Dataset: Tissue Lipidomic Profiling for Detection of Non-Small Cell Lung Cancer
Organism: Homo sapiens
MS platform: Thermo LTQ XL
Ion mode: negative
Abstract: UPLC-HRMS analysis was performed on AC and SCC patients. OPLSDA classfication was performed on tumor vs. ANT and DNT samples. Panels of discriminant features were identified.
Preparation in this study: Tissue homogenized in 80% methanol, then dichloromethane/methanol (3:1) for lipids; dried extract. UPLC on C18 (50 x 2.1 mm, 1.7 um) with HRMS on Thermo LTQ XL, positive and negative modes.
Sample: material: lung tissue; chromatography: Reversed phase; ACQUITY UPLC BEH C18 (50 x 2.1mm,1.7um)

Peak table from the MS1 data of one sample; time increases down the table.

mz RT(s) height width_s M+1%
121.039 889 3.0e5 180 -
715.640 889 7.1e4 6 -
985.798 889 6.9e4 10 65
266.088 889 6.5e4 33 -
148.014 889 6.1e4 19 -
938.760 891 2.9e5 10 58
244.067 891 1.9e5 34 -
221.024 891 1.4e5 158 -
1011.814 891 7.4e4 8 -
369.121 892 7.6e4 12 -
170.071 892 6.4e4 100 -
299.919 893 2.0e5 34 -
426.126 893 1.9e5 19 -
547.146 893 1.8e5 22 -
457.107 893 6.2e4 25 -
161.009 893 5.7e4 63 -
531.174 894 4.4e5 32 23
341.126 894 2.5e5 28 -
964.775 894 1.4e5 15 58
181.051 894 1.3e5 138 -
131.035 894 1.1e5 24 -
181.077 894 8.8e4 30 -
158.974 895 2.7e5 54 -
144.056 895 1.8e5 190 -
248.960 895 1.4e5 14 -
530.177 895 1.2e5 21 -
170.832 895 9.4e4 27 -
501.092 895 9.1e4 12 -
340.130 895 6.9e4 15 -
724.678 897 3.3e5 19 53
1192.890 897 2.6e5 8 80
470.126 897 2.1e5 35 23
149.034 897 8.4e4 33 -
792.664 897 6.3e4 16 -
840.686 899 4.0e5 8 51
1032.801 899 2.3e5 9 79
271.103 899 9.7e4 34 -
131.035 899 8.3e4 19 -
168.835 899 7.7e4 17 -
154.040 899 7.5e4 68 -
1002.790 899 6.7e4 8 -
768.709 899 5.6e4 14 71
982.785 900 3.5e5 8 52
174.860 900 1.6e5 37 -
176.858 900 1.1e5 33 -
814.670 900 1.0e5 8 -
210.848 900 9.3e4 29 -
987.762 900 9.3e4 9 -
147.055 900 8.0e4 53 -
1043.821 900 5.9e4 13 -
1039.796 901 5.4e5 8 81
1008.803 902 1.5e5 8 62
1054.807 903 7.4e4 13 54
723.480 904 5.7e5 8 92
1131.327 904 5.6e4 10 -
439.076 906 2.5e5 37 -
181.062 906 1.1e5 40 -
814.520 906 9.4e4 16 80
894.538 906 8.6e4 19 117
666.060 907 5.6e4 47 -
1016.807 908 3.8e5 15 70
224.023 908 1.0e5 37 -
966.791 911 2.3e5 8 60
1194.906 912 2.6e5 8 68
736.989 914 5.7e4 10 -
750.698 914 5.7e4 14 -
381.085 915 4.1e5 24 16
295.228 916 6.2e4 45 -
1010.817 918 1.8e5 7 59
724.989 918 1.6e5 9 28
1041.811 918 1.3e5 10 74
231.931 919 4.5e5 68 -
318.737 919 1.4e5 56 -
226.830 923 2.3e5 31 -
265.148 923 1.9e5 55 -
309.174 923 8.8e4 56 -
131.035 925 7.6e4 18 -
1154.910 926 5.8e4 7 -
895.545 927 1.2e5 9 96
180.855 927 6.5e4 55 -
1180.926 927 6.2e4 7 70
1067.105 927 6.0e4 14 -
187.941 929 2.8e5 61 -
189.007 929 1.7e5 152 -
214.846 929 7.2e4 41 -
815.526 930 1.1e5 11 76
994.822 930 9.9e4 7 42
1196.921 930 8.0e4 9 89
907.574 930 5.9e4 16 -
725.493 931 1.4e5 8 92
737.494 931 6.3e4 18 -
293.176 933 4.9e5 189 -
134.893 935 6.2e5 21 -
143.035 935 7.6e4 44 -
181.062 937 1.2e5 10 -
145.050 937 1.0e5 51 -
209.849 938 1.4e5 46 -
236.105 938 1.2e5 160 -
206.850 938 1.1e5 55 -
131.035 938 9.8e4 8 -
177.859 939 2.1e5 53 -
212.849 939 1.9e5 56 -
294.179 939 1.1e5 157 -
174.860 940 2.2e5 52 -
817.036 940 9.5e4 13 -
211.850 940 7.9e4 28 -
215.993 940 7.1e4 3 -
520.991 941 7.7e4 14 -
906.060 941 6.2e4 16 -
738.501 941 6.1e4 18 -
986.079 941 6.1e4 11 -
667.301 942 1.6e5 10 37
723.478 942 1.5e5 11 114
518.989 942 1.5e5 22 -
182.861 942 1.4e5 45 -
423.033 942 1.3e5 18 -
280.997 942 1.3e5 13 -
897.055 942 1.3e5 15 -
516.988 942 1.3e5 18 -
515.990 942 1.2e5 16 -
441.034 942 1.2e5 14 -
131.035 942 9.5e4 8 -
653.285 942 9.2e4 7 -
311.169 942 9.2e4 30 -
517.990 942 9.1e4 21 -
160.892 942 6.9e4 10 -
514.989 942 6.7e4 18 -
375.021 942 6.2e4 45 -
178.858 944 2.2e5 52 -
278.093 944 1.9e5 26 -
681.317 944 1.8e5 15 38
437.097 944 1.8e5 19 -
607.265 944 1.7e5 25 30
176.858 944 1.6e5 48 -
182.856 944 1.6e5 32 -
421.035 944 1.5e5 15 -
635.296 944 1.2e5 16 -
214.851 944 9.3e4 45 -
561.201 944 7.4e4 10 -
198.839 944 6.8e4 39 -
133.013 944 5.7e4 15 -
530.177 945 4.6e5 15 -
139.006 945 3.6e5 53 -
1121.924 945 1.2e5 9 77
894.537 945 1.2e5 11 96
1095.909 945 1.2e5 8 84
1066.099 945 8.9e4 11 -
512.991 945 8.8e4 17 -
379.122 945 7.7e4 9 -
115.039 945 6.2e4 43 -
181.079 946 1.5e5 54 -
814.519 946 1.4e5 10 75
158.978 946 1.2e5 66 -
162.892 946 1.1e5 14 -
817.540 946 1.0e5 8 -
816.534 946 9.7e4 11 -
453.092 946 8.6e4 18 -
726.500 946 7.7e4 11 71
438.092 946 7.6e4 16 -
659.086 946 6.5e4 22 -
136.890 948 2.8e5 23 -
179.859 948 1.2e5 52 -
117.018 948 1.1e5 14 -
150.888 948 9.1e4 13 -
479.016 948 8.6e4 37 -
548.150 948 8.2e4 44 -
381.098 948 6.3e4 21 -
265.073 948 6.1e4 8 -
468.136 948 5.8e4 34 -
539.139 948 5.8e4 15 -
190.887 948 5.6e4 13 -
180.859 949 3.3e5 53 -
210.848 949 1.6e5 45 -
897.559 949 1.2e5 14 -
208.848 949 1.1e5 47 -
135.894 949 9.2e4 16 -
1066.601 949 7.4e4 31 -
145.051 949 7.1e4 13 -
280.093 950 7.7e4 24 -
341.087 952 6.8e4 10 -
311.223 952 6.6e4 8 -
179.856 952 6.1e4 52 -
131.034 953 8.6e4 33 -
187.061 955 6.9e4 114 -
110.023 956 6.0e4 51 -
193.086 956 5.7e4 56 -
139.006 958 2.9e5 21 -
311.202 958 5.7e4 13 -
184.051 961 1.0e5 60 -
411.073 961 9.0e4 24 -
407.169 961 6.6e4 13 -
199.804 962 1.9e5 32 -
723.480 962 8.9e4 7 -
310.131 962 8.8e4 21 -
439.088 962 7.3e4 12 -
591.077 962 6.9e4 27 -
1124.940 962 6.6e4 7 -
303.233 962 5.8e4 84 -
146.965 963 2.9e5 26 -
195.810 963 2.7e5 54 -
157.051 963 1.7e5 118 -
471.130 963 1.6e5 52 -
122.035 963 1.6e5 53 -
290.069 963 1.3e5 44 -
145.050 963 1.1e5 18 -
429.997 963 1.1e5 16 -
379.102 963 1.1e5 10 -
132.867 963 7.6e4 44 -
896.550 963 7.5e4 11 -
159.055 963 7.2e4 68 -
475.255 963 6.6e4 61 -
211.062 963 6.0e4 22 -
576.099 963 6.0e4 15 -
503.032 963 5.6e4 12 -
341.126 964 5.6e5 11 12
211.882 964 1.6e5 12 -
340.130 964 1.3e5 13 -
176.825 964 1.2e5 8 -
736.137 964 1.1e5 8 -
815.525 964 1.1e5 8 56
429.125 964 1.1e5 17 -
242.943 964 1.0e5 14 -
212.987 964 8.3e4 15 -
173.830 964 7.8e4 17 -
405.080 964 7.5e4 21 -
104.952 964 6.9e4 6 -
144.027 964 6.0e4 22 -
177.040 964 5.9e4 26 -
547.146 965 3.8e5 46 -
197.807 965 3.6e5 52 -
174.828 965 2.1e5 60 -
195.997 965 1.4e5 17 -
135.019 965 1.2e5 28 -
377.061 965 1.1e5 11 -
442.120 965 1.0e5 16 -
369.121 965 1.0e5 13 -
215.837 965 9.1e4 14 -
407.112 965 6.7e4 21 -
141.045 965 5.8e4 29 -
181.086 965 5.7e4 48 -
195.854 965 5.6e4 40 -
503.948 966 9.7e4 19 -
112.980 966 8.7e4 8 -
528.085 966 7.0e4 14 -
539.063 966 6.8e4 18 -
956.866 966 6.4e4 10 -
201.077 966 6.4e4 25 -
171.833 966 6.0e4 89 -
200.046 966 5.9e4 51 -
465.974 968 2.1e5 22 -
143.035 968 1.0e5 30 -
467.971 969 1.3e5 20 -
157.040 969 7.6e4 60 -
185.968 969 6.0e4 24 -
163.025 971 1.9e5 20 -
201.112 972 5.8e4 44 -
132.055 973 1.2e5 167 -
368.268 975 6.4e4 26 -
181.060 975 5.8e4 8 -
174.066 976 7.7e4 83 -
112.980 976 7.4e4 6 -
166.040 976 7.0e4 121 -
195.067 977 8.0e4 138 -
297.243 977 6.9e4 50 -
177.018 977 5.7e4 35 -
379.102 979 9.0e4 14 -
160.051 980 1.4e5 199 -
191.107 981 7.3e4 40 -
139.006 983 2.7e5 13 -
501.951 984 1.1e5 38 -
235.926 984 6.9e4 73 -
145.051 985 1.0e5 20 -
196.062 985 9.2e4 21 -
407.169 985 8.3e4 56 -
135.055 985 6.7e4 36 -
181.079 986 1.5e5 52 -
112.988 987 9.0e4 23 -
181.062 988 1.5e5 8 -
197.851 988 6.2e4 64 -
112.980 990 8.6e4 15 -
145.050 990 8.0e4 28 -
173.830 990 7.0e4 16 -
381.280 990 6.0e4 9 -
199.062 991 6.4e4 23 -
143.035 992 9.3e4 26 -
188.046 992 7.9e4 66 -
163.039 994 6.6e4 12 -
173.046 997 1.2e5 74 -
311.202 997 6.4e4 59 -
138.018 998 1.7e5 230 -
131.035 998 1.1e5 44 -
118.028 998 6.2e4 88 -
700.908 998 6.2e4 49 -
344.117 998 5.9e4 107 -
278.039 999 6.4e4 50 -
223.133 1001 6.1e4 69 -
219.052 1001 5.8e4 17 -
181.079 1002 1.5e5 33 -
367.264 1005 1.7e5 85 -
183.066 1005 9.9e4 12 -
139.006 1006 3.4e5 26 -
341.087 1006 7.7e4 15 -
271.957 1006 5.8e4 58 -
143.034 1006 5.7e4 14 -
181.082 1008 8.1e4 7 -
295.228 1009 6.0e4 27 -
143.035 1010 8.6e4 23 -
139.006 1012 3.1e5 17 -
159.975 1013 1.4e5 29 -
400.092 1014 6.4e4 14 -
204.030 1015 6.3e4 81 -
101.023 1016 1.3e5 130 -
193.086 1016 7.3e4 28 -
174.828 1017 1.7e5 8 -
145.050 1017 1.1e5 12 -
184.062 1017 5.6e4 43 -
112.981 1019 1.7e5 16 -
181.079 1020 1.7e5 32 -
220.877 1020 6.0e4 26 -
115.919 1021 6.3e5 43 -
112.980 1021 1.0e5 7 -
125.023 1021 6.9e4 154 -
126.899 1022 6.0e4 12 -
174.828 1024 1.9e5 17 -
111.007 1024 5.7e4 14 -
432.144 1026 6.2e4 52 -
145.051 1028 9.5e4 10 -
341.087 1028 8.6e4 13 -
139.006 1029 3.3e5 8 -
219.052 1029 6.1e4 26 -
149.993 1029 6.0e4 24 -
204.972 1029 6.0e4 8 -
147.030 1030 6.0e4 12 -
230.931 1030 5.6e4 24 -
181.061 1031 1.3e5 9 -
136.050 1031 1.3e5 14 -
724.911 1033 6.6e4 71 -
197.851 1035 7.3e4 29 -
115.919 1036 6.2e5 14 -
131.035 1036 8.8e4 12 -
289.055 1037 5.6e4 24 -
112.988 1038 1.1e5 32 -
139.006 1040 3.0e5 13 -
271.957 1045 6.4e4 12 -
174.828 1046 1.5e5 12 -
462.064 1046 6.1e4 16 -
475.256 1048 6.2e4 15 -
126.899 1049 6.3e4 30 -
181.079 1050 1.7e5 31 -
193.086 1050 6.2e4 20 -
135.030 1051 2.0e5 15 -
236.930 1051 7.5e4 44 -
199.061 1055 5.8e4 43 -
181.059 1059 7.1e4 8 -
399.068 1059 6.6e4 19 -
353.955 1059 6.0e4 21 -
243.179 1062 6.4e4 8 -
648.915 1063 6.0e4 19 -
139.006 1065 3.0e5 6 -
250.145 1065 6.3e4 12 -
493.003 1065 6.1e4 26 -
102.955 1067 1.1e5 49 -
341.087 1070 8.7e4 12 -
181.084 1070 7.8e4 28 -
201.112 1070 5.8e4 7 -
181.079 1073 1.9e5 30 -
700.909 1073 7.7e4 8 -
